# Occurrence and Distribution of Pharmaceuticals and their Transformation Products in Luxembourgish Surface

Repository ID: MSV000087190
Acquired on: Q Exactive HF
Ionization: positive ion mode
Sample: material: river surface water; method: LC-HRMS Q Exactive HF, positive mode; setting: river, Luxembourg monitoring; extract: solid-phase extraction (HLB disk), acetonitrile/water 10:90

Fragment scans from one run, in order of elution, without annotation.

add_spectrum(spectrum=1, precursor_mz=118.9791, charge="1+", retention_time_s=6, moz=[117.0699, 108.9584, 104.9635, 102.9478, 91.0544, 90.9478, 79.0543, 72.9372, 56.9425], ab=[30, 26, 117, 23, 1000, 89, 31, 51, 39])

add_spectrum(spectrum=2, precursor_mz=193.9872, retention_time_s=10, moz=[166.1227, 165.9868, 149.0592, 138.1278, 135.0443, 110.0598, 94.0223, 85.8964, 67.0665, 58.0653], ab=[874, 334, 439, 932, 1000, 364, 375, 312, 360, 500])

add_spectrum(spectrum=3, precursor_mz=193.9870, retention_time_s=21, moz=[166.1227, 165.9873, 164.9847, 152.1072, 147.9650, 138.1279, 137.1046, 135.0441, 101.9565], ab=[1000, 362, 348, 333, 352, 496, 297, 879, 324])

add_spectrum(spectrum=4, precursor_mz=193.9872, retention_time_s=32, moz=[176.1067, 169.9119, 166.1226, 165.9875, 152.1072, 149.0600, 141.9808, 135.0443, 97.1015], ab=[534, 381, 757, 434, 537, 854, 366, 1000, 481])

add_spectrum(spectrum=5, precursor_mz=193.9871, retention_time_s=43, moz=[176.1073, 176.0705, 166.1228, 165.9868, 149.0600, 138.1280, 135.0443, 124.1123, 121.9074, 97.1013], ab=[534, 650, 991, 1000, 670, 926, 963, 497, 551, 830])

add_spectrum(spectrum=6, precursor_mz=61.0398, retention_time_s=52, moz=[61.0844, 61.0650, 61.0399, 61.0287, 61.0109], ab=[186, 253, 1000, 281, 197])

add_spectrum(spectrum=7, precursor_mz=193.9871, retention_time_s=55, moz=[176.1513, 176.1150, 166.1230, 165.9877, 149.0596, 138.1278, 135.0441, 128.0119, 117.9828, 110.0604], ab=[398, 422, 684, 453, 478, 685, 1000, 379, 372, 479])

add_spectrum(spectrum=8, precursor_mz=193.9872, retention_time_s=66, moz=[176.1152, 166.1308, 166.1235, 165.9875, 149.0598, 138.1277, 135.0444, 124.1122, 110.0603, 91.9378], ab=[447, 368, 742, 367, 562, 508, 1000, 613, 573, 317])

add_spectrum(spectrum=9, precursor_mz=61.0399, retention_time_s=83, moz=[61.0399, 53.9536], ab=[1000, 5])

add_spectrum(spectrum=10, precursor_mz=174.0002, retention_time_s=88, moz=[160.0138, 159.9849, 159.0134, 157.9971, 145.9970, 131.9817, 131.9534, 130.9820, 117.9663, 116.9663], ab=[1000, 150, 146, 47, 74, 80, 90, 99, 55, 179])

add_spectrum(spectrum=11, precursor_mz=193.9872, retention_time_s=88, moz=[166.1229, 149.9615, 149.0601, 138.1281, 135.0441, 104.0199, 103.9401, 69.0700, 68.0301, 58.0654], ab=[862, 413, 952, 720, 1000, 458, 484, 414, 417, 522])

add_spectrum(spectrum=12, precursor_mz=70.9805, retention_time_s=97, moz=[70.9806, 56.9651, 54.0341], ab=[318, 1000, 72])

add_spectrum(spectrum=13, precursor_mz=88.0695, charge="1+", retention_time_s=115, moz=[88.0698, 70.0652, 60.0748], ab=[1000, 86, 364])

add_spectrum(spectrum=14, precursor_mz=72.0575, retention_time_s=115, moz=[72.0576, 57.0576, 55.0375, 54.0341], ab=[262, 23, 1000, 125])

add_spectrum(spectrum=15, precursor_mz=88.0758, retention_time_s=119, moz=[88.0743, 70.0652, 60.0748], ab=[360, 108, 1000])

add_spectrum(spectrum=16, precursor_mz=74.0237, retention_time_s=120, moz=[74.0238, 56.0498], ab=[68, 1000])

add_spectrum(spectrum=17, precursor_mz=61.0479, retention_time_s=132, moz=[61.0843, 61.0810, 61.0479, 61.0416, 61.0399, 61.0287, 61.0109], ab=[37, 6, 1000, 149, 453, 129, 50])

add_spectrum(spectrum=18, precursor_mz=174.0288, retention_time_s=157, moz=[160.0135, 159.9849, 159.0134, 145.9971, 132.0809, 131.9816, 131.9534, 130.9820, 117.9662, 116.9663], ab=[1000, 134, 156, 81, 53, 79, 69, 90, 53, 147])

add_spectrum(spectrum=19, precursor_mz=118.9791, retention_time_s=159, moz=[117.0701, 104.9635, 102.1234, 91.0544, 90.9479, 87.1000, 79.0543, 72.9372], ab=[35, 65, 30, 1000, 48, 111, 24, 30])

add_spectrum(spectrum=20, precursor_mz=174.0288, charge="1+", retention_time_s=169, moz=[160.0135, 159.9848, 159.0134, 145.9969, 132.0809, 131.9817, 131.9534, 130.9820, 117.9662, 116.9663], ab=[1000, 121, 159, 77, 61, 90, 80, 89, 54, 155])

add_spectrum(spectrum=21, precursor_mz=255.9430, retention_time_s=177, moz=[229.2290, 229.1339, 214.2167, 210.0869, 210.0241, 196.1207, 195.9223, 181.9727, 90.0040, 59.0754], ab=[299, 379, 508, 322, 388, 553, 520, 1000, 370, 290])

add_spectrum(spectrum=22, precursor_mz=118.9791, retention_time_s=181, moz=[117.0700, 104.9635, 91.0544, 90.9479, 79.0544, 72.9372, 56.9425], ab=[31, 64, 1000, 50, 30, 24, 20])

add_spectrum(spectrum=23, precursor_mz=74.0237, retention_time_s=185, moz=[74.0238, 57.0702, 57.0338, 56.0498], ab=[72, 92, 48, 1000])

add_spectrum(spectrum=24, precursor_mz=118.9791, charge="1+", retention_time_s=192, moz=[117.0699, 104.9635, 91.0544, 90.9478, 79.0543, 72.9372, 56.9424], ab=[30, 103, 1000, 76, 26, 41, 31])

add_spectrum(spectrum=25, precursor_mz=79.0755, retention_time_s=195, moz=[63.9979, 62.9901, 62.0186, 61.0108], ab=[1000, 38, 85, 346])

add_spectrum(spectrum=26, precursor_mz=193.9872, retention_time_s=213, moz=[176.0710, 166.1227, 166.0866, 165.9882, 149.0597, 148.0763, 138.1279, 135.0446, 124.1123, 94.9637], ab=[542, 1000, 530, 555, 552, 484, 929, 932, 524, 507])

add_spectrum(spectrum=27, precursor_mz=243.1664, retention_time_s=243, moz=[197.0896, 180.0630], ab=[295, 1000])

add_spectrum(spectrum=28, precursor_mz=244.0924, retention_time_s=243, moz=[198.0934, 197.0898, 181.0662, 180.0634], ab=[276, 44, 1000, 213])

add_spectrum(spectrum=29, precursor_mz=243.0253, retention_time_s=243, moz=[197.0897, 180.0631], ab=[297, 1000])

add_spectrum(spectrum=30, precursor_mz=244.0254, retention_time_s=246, moz=[198.0933, 197.0898, 181.0662, 180.0633], ab=[274, 44, 1000, 208])
